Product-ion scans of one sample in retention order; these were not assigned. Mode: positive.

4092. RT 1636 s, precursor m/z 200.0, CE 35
#|Mass|relative abundance
1|158.9|1.00

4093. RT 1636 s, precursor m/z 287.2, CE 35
#|Mass|relative abundance
1|125.1|0.28
2|191.3|0.35
3|199.3|0.45
4|224.1|0.49
5|225.2|0.69
6|245.9|0.44
7|250.8|0.26
8|267.3|0.42
9|269.3|1.00
10|270.0|0.26
11|287.2|0.15

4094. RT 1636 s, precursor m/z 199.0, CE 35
#|Mass|relative abundance
1|72.1|0.13
2|83.2|0.13
3|94.8|0.25
4|96.2|0.24
5|97.0|0.56
6|98.1|0.13
7|107.2|0.33
8|109.7|0.15
9|113.8|0.45
10|128.2|0.30
11|156.1|0.13
12|157.9|1.00
13|163.0|0.60
14|181.1|0.29

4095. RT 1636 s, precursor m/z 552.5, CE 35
#|Mass|relative abundance
1|445.0|0.18
2|448.8|0.14
3|492.7|0.20
4|511.2|1.00
5|515.5|0.61

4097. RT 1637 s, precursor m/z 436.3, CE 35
#|Mass|relative abundance
1|151.1|0.09
2|209.2|0.04
3|225.2|0.04
4|276.2|0.02
5|389.9|0.04
6|391.1|1.00
7|408.0|0.04

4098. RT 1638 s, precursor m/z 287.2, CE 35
#|Mass|relative abundance
1|157.0|0.26
2|174.7|0.60
3|199.2|0.42
4|203.1|0.15
5|223.0|0.29
6|224.8|1.00
7|227.9|0.20
8|241.2|0.22
9|245.9|0.46
10|249.0|0.31
11|255.1|0.19
12|259.4|0.38
13|269.0|0.61
14|270.2|0.34

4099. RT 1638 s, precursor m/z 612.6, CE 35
#|Mass|relative abundance
1|355.2|0.47
2|483.1|0.55
3|524.8|0.35
4|565.7|0.44
5|576.0|0.38
6|577.1|0.86
7|589.7|1.00

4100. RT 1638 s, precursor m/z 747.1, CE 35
#|Mass|relative abundance
1|227.5|0.40
2|620.8|1.00
3|707.7|0.20
4|708.7|0.62
5|710.9|0.70
6|721.1|0.62

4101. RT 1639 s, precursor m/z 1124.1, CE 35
#|Mass|relative abundance
1|467.7|1.00
2|1119.9|0.95

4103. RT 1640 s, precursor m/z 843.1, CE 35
#|Mass|relative abundance
1|566.8|0.55
2|826.7|1.00

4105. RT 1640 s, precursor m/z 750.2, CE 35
#|Mass|relative abundance
1|393.2|0.52
2|578.8|0.14
3|608.6|0.23
4|665.2|0.88
5|695.4|1.00

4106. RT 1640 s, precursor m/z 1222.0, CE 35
#|Mass|relative abundance
1|485.6|0.05
2|533.9|0.07
3|655.5|0.06
4|767.2|0.02
5|778.1|0.07
6|846.2|0.04
7|877.9|0.08
8|890.2|0.21
9|978.0|0.12
10|990.1|0.31
11|1008.3|0.05
12|1090.0|1.00
13|1221.8|0.45

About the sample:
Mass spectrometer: LTQ-FT (Thermo Fisher Scientific)
Sample: a blank or control run
Study: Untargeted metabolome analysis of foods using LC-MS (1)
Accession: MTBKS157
